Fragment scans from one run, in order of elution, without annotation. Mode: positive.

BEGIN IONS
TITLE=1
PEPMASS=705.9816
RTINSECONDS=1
644.0098 100
705.9883 34
602.0224 22
645.0079 9
84.9628 7
603.0128 6
685.9749 5
END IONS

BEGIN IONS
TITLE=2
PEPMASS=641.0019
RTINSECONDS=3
602.0238 100
562.8535 31
603.0190 17
518.0119 15
END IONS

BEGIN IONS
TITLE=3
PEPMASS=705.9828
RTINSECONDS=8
644.0102 100
705.9785 42
602.0247 25
645.0078 16
685.9767 7
622.0255 6
582.0266 6
518.0064 5
END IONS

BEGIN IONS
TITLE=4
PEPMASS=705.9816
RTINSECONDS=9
644.0095 100
705.9805 32
602.0311 16
645.0167 11
603.0256 6
582.0266 6
646.0101 5
622.0319 5
END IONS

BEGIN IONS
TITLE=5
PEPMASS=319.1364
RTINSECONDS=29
319.1365 100
201.0734 15
84.0808 7
152.9803 6
115.0067 5
163.0290 4
130.0528 4
140.0686 4
END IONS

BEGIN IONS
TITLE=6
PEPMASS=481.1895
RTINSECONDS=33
481.1880 100
261.0922 10
463.1743 6
363.1244 6
143.0314 3
464.1825 3
235.0024 3
364.1313 2
END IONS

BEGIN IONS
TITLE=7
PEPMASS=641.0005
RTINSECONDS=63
602.0203 100
603.0169 29
582.0122 26
562.0151 18
END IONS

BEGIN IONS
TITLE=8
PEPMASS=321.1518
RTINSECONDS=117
303.1421 100
321.1547 23
304.1435 12
319.1344 10
305.1408 5
END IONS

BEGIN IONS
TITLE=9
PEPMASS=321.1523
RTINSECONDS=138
303.1410 100
321.1515 24
319.1390 19
304.1438 10
163.0764 4
209.0842 3
201.0452 2
END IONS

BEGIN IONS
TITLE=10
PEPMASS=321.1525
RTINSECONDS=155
303.1407 100
321.1521 34
171.0996 26
304.1464 14
319.1359 5
305.1494 4
END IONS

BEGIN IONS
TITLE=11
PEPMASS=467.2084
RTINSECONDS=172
467.2112 100
305.1571 37
306.1622 6
465.1884 4
END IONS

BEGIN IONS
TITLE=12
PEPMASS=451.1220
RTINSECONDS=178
451.1214 100
449.1427 58
331.1737 27
371.1633 6
END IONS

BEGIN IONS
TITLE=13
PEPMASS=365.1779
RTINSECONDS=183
347.1670 100
365.1768 47
363.1626 14
348.1712 9
END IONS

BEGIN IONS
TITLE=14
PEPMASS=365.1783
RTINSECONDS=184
347.1676 100
365.1780 53
348.1719 12
363.1590 3
END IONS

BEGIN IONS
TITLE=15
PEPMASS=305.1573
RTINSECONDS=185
305.1569 100
303.1059 31
303.1423 16
259.0786 10
87.0442 4
END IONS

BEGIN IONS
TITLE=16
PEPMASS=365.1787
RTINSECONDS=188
347.1678 100
365.1783 42
363.1615 32
348.1721 15
303.1408 5
261.1302 2
END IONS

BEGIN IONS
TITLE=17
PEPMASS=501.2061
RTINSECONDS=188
501.2039 100
393.2095 65
439.1718 25
411.1433 23
305.1576 22
351.1171 13
279.0645 12
331.1747 11
349.1858 10
394.2103 10
261.1331 10
323.0833 10
287.1474 9
395.1435 9
483.1971 7
350.1895 7
367.1091 6
140.0666 5
217.1065 5
307.0909 5
235.0399 4
END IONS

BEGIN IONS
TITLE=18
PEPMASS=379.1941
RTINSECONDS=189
379.1944 100
377.1412 36
361.1454 12
303.1417 5
333.1171 4
331.2116 2
END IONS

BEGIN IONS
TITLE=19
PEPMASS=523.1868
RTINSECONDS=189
523.1877 100
417.2079 67
521.1630 65
327.1410 25
439.1900 22
418.2154 19
393.2044 9
371.1624 8
294.1064 8
240.0879 7
321.0759 5
365.1509 5
END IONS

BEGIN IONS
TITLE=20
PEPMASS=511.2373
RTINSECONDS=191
511.2365 100
509.1613 30
349.1854 21
350.1853 5
281.0825 3
389.1746 2
435.2172 2
END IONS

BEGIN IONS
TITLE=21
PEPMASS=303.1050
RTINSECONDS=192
303.1049 100
245.0982 27
218.9986 4
188.0682 2
END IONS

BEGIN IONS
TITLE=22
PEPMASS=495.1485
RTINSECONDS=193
495.1487 100
375.1987 17
493.1686 6
376.2032 3
415.1919 2
239.0862 1
142.9396 1
327.1377 1
283.1100 1
331.1689 1
265.1024 1
309.1317 1
END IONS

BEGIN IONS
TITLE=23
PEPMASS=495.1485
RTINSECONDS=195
183.0777 100
495.1496 94
375.2006 17
161.0649 15
493.1713 6
415.1909 5
251.0800 3
277.0969 3
89.0594 2
376.2001 2
309.1251 2
377.2127 2
125.0021 2
END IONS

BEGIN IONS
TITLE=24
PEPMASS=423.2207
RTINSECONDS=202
423.2201 100
421.1690 36
405.1749 31
347.1671 16
420.2224 13
421.2212 9
364.1718 3
END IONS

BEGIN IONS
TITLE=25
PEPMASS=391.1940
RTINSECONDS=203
391.1948 100
305.1573 66
319.1370 47
389.1803 15
331.1373 13
189.0562 12
335.1674 12
261.1143 7
306.1593 7
301.1352 7
279.1281 6
361.1495 5
199.0542 5
320.1359 5
188.0660 5
375.1548 5
END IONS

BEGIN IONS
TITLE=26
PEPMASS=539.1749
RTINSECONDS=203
539.1747 100
419.2249 14
420.2302 3
537.1948 3
239.0859 1
459.2213 1
437.2346 1
142.9362 1
124.9995 1
END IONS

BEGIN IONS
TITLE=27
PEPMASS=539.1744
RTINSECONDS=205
539.1749 100
419.2275 17
537.1998 9
420.2262 3
142.9363 2
407.1936 1
299.0779 1
349.1898 1
523.2476 1
301.1436 1
END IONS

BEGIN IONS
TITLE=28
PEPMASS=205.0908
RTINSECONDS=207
145.0170 100
163.0276 76
189.0432 61
100.9908 58
139.0512 43
161.0649 39
119.0010 26
126.0440 22
181.0372 20
117.0385 17
183.0775 16
113.0354 12
148.0564 11
124.9911 10
161.0108 9
143.0009 9
137.0129 8
205.0891 6
135.0490 5
187.0263 5
164.0321 5
104.0294 5
END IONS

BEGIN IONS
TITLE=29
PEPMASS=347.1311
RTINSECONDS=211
347.1324 100
289.1255 50
290.1304 4
273.0938 4
275.1077 4
187.1431 3
291.1321 3
331.1671 2
198.1455 2
194.1039 2
286.1060 2
END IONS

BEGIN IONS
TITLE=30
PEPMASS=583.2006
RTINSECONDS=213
583.1995 100
463.2519 11
581.2397 5
159.1162 3
558.0068 3
581.3159 3
445.1482 2
241.0884 2
495.2447 2
393.2055 2
520.2816 2
END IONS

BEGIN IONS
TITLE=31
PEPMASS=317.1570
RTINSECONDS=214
317.1564 100
233.0183 11
251.0282 11
84.0855 7
185.1239 6
105.0339 6
293.0672 6
END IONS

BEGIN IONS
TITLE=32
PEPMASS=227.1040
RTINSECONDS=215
145.0171 100
163.0276 82
189.0432 76
207.0539 64
161.0646 62
100.9908 52
139.0512 35
183.0775 32
205.0902 31
181.0380 28
119.0016 21
126.0438 16
148.0573 11
227.1035 11
143.0012 11
117.0380 11
174.0722 8
137.0120 8
205.0388 6
225.0648 6
152.0595 6
113.0362 5
END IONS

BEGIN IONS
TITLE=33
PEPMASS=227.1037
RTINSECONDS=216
163.0280 100
145.0169 99
189.0435 82
207.0543 70
100.9910 54
161.0647 47
139.0505 33
183.0770 30
181.0374 28
119.0012 21
126.0429 18
205.0913 18
227.1052 14
121.1000 11
137.0115 10
113.0359 10
148.0562 10
225.0650 10
143.0008 9
117.0383 9
124.9908 8
190.0469 8
END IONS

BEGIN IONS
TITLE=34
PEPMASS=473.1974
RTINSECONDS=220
473.1970 100
459.2865 16
470.2525 11
113.0605 9
103.0368 9
133.0836 6
371.1659 6
413.2793 6
102.0549 5
229.0820 5
356.1393 5
471.2258 5
336.1603 5
END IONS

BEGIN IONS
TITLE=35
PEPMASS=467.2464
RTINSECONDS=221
467.2457 100
465.1970 15
465.2311 12
123.0544 7
465.2933 6
241.1278 5
169.0628 5
269.1255 5
219.1143 4
407.1908 4
349.1831 4
141.0676 3
227.1188 3
351.0508 3
166.0908 3
331.1961 2
435.2229 2
END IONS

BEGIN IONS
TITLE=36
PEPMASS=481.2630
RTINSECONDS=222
481.2634 100
481.5533 3
481.6335 2
END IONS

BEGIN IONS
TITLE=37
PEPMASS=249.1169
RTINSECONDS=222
233.0697 100
189.0434 96
145.0172 85
163.0282 75
207.0540 72
161.0651 61
139.0513 47
227.1041 47
100.9910 44
249.1172 37
183.0775 35
205.0908 33
181.0385 26
119.0010 19
126.0442 14
152.0592 13
148.0568 13
174.0732 12
225.0637 9
196.0853 9
208.0578 7
143.0011 7
END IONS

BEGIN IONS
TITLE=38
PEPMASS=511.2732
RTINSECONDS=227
511.2725 100
509.2218 48
451.2153 10
452.2245 4
393.2043 2
509.3104 2
349.1764 2
327.1358 1
271.1343 1
313.1166 1
END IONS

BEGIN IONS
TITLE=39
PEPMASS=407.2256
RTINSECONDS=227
407.2274 100
405.1760 12
135.0195 8
238.0393 7
331.1708 6
375.2034 6
271.1268 5
220.0260 4
345.1135 4
393.2153 4
395.1454 4
256.0497 4
133.0845 4
305.1514 4
153.0317 3
349.1892 3
148.0737 3
323.0869 3
106.9896 2
243.1228 2
367.1186 2
249.1269 2
END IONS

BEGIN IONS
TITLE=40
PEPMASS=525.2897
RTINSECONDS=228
525.2902 100
525.5938 3
525.6768 2
END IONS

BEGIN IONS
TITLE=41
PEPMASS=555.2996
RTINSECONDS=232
555.2995 100
553.2471 62
495.2428 10
496.2451 3
END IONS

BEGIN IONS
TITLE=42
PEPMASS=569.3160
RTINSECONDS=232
569.3165 100
569.6332 2
569.7189 2
END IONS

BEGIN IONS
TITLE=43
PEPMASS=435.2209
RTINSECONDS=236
435.2212 100
433.2056 26
375.1991 4
345.1548 1
375.1697 1
135.0213 1
313.1967 1
153.0309 1
376.2028 1
179.0446 1
END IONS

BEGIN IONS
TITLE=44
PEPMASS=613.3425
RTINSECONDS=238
613.3429 100
613.6728 2
613.7601 1
END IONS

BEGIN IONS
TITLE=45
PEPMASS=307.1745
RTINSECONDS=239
136.0762 100
89.0605 99
164.0720 94
138.0909 54
126.0914 48
166.0861 39
133.0880 32
291.1702 26
180.1015 20
124.0744 16
261.1025 16
177.1125 14
137.0433 11
129.0653 10
305.1573 10
217.1010 10
END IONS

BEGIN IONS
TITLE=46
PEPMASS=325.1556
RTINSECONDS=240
164.0707 100
136.0760 40
182.0817 12
165.0747 11
137.0784 3
126.0934 3
275.1102 2
233.0682 2
END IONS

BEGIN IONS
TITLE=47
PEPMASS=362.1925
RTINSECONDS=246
362.1921 100
359.6852 9
89.0600 9
233.0712 7
133.0863 6
177.1136 4
359.1837 3
189.0447 3
207.0536 3
251.0813 3
277.0976 3
145.0181 3
360.1876 3
337.6719 3
163.0290 2
161.0648 2
196.0870 2
321.1240 1
234.0726 1
331.1715 1
360.6855 1
152.0592 1
END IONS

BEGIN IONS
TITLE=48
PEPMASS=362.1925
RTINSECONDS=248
362.1930 100
89.0601 10
233.0704 8
359.6841 8
277.0967 6
189.0434 5
207.0542 5
133.0852 4
251.0827 4
360.1879 4
177.1108 3
331.1756 3
321.1206 3
359.1889 2
163.0280 2
196.0854 2
145.0166 2
146.0431 2
287.1488 2
315.6578 2
171.0600 1
240.1153 1
END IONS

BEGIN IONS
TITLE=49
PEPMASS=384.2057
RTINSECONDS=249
384.2055 100
381.6997 4
133.0861 4
89.0598 3
177.1130 2
277.0976 2
381.1959 2
233.0722 1
382.1996 1
251.0811 1
359.6837 1
207.0545 1
189.0444 1
218.0995 1
145.0183 1
196.0857 1
287.1466 1
163.0279 1
111.0423 1
359.1876 1
321.1268 1
278.1053 1
END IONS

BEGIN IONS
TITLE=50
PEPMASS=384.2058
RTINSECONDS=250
384.2057 100
89.0597 5
381.6989 4
133.0860 4
177.1126 3
233.0703 2
277.0982 2
381.1968 2
251.0842 1
189.0434 1
207.0544 1
382.1994 1
144.0780 1
321.1227 1
359.6842 1
145.0176 1
218.0971 1
199.0945 1
196.0870 1
174.0719 1
360.1859 1
234.0755 1
END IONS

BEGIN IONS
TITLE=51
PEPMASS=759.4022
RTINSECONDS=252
759.4015 100
701.3940 1
125.0594 1
END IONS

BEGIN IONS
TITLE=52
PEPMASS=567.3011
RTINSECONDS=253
567.3006 100
507.2797 1
565.2921 1
END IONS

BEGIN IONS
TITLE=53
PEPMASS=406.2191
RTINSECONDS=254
406.2189 100
89.0604 5
403.7111 4
133.0869 4
403.2101 3
177.1127 2
277.0968 2
233.0708 1
404.2134 1
189.0437 1
251.0791 1
196.0857 1
207.0549 1
218.1007 1
381.7014 1
321.1234 1
144.0766 1
145.0183 1
221.1383 1
161.0657 1
END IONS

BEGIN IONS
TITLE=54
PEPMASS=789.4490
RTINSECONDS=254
789.4485 100
END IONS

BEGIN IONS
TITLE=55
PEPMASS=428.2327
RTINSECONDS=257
428.2322 100
425.7258 4
425.2242 4
133.0863 3
89.0600 3
177.1125 2
233.0712 1
426.2261 1
277.0966 1
403.2113 1
189.0446 1
251.0815 1
218.0994 1
240.1121 1
174.0737 1
144.0775 1
262.1274 1
207.0560 1
161.0641 1
END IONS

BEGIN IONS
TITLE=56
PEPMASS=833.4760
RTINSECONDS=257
833.4753 100
89.0600 1
END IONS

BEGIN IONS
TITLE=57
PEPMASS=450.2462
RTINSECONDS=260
450.2461 100
447.2372 6
447.7378 3
133.0867 2
89.0604 2
177.1125 2
448.2405 1
233.0711 1
277.0985 1
218.1015 1
144.0767 1
251.0842 1
425.2274 1
166.0907 1
425.7263 1
174.0728 1
189.0437 1
END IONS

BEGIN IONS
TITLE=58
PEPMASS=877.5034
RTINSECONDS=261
877.5024 100
133.0863 1
END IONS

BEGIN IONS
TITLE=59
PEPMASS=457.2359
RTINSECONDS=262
457.2356 100
133.0867 13
89.0604 11
177.1132 6
428.2342 3
103.0399 3
144.0779 2
437.2390 2
131.0706 2
221.1385 2
428.7322 2
393.2117 1
375.1996 1
363.1631 1
407.1906 1
391.1943 1
166.0904 1
159.0491 1
435.2180 1
217.1077 1
414.3030 1
349.1831 1
END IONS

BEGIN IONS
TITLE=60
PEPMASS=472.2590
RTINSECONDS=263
472.2592 100
469.2512 4
469.7512 2
133.0867 2
89.0600 2
177.1125 1
470.2528 1
144.0771 1
447.2390 1
END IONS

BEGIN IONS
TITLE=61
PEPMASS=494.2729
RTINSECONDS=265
494.2727 100
491.2628 3
491.7652 2
133.0862 2
89.0603 2
177.1134 1
492.2656 1
144.0768 1
166.0921 1
END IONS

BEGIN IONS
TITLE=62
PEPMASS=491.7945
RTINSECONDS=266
133.0868 100
177.1134 60
89.0602 59
490.2393 36
144.0777 30
166.0914 22
221.1419 16
277.0978 15
469.2494 15
233.0722 13
199.0944 10
488.7627 10
479.2471 10
284.1373 10
331.1763 10
391.2016 10
240.1141 10
262.1300 9
251.0823 8
489.2586 8
469.7524 8
218.1013 8
END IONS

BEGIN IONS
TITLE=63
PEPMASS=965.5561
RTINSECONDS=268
965.5573 100
131.0867 12
105.0707 9
149.0949 7
211.1329 6
151.0769 6
81.0336 6
963.4451 5
219.1371 5
189.1263 5
221.1199 5
387.2165 5
133.1018 5
127.0760 5
423.2604 5
177.0917 4
123.0854 4
161.0954 4
175.1125 4
129.0710 4
251.1647 4
247.1383 4
END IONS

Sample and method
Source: Homo sapiens
Mass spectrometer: maXis
Study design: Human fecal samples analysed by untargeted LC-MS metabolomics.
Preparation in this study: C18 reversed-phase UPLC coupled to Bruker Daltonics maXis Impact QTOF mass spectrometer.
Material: feces
Method: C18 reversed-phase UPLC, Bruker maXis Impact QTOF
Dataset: ONR - Human- QTOF
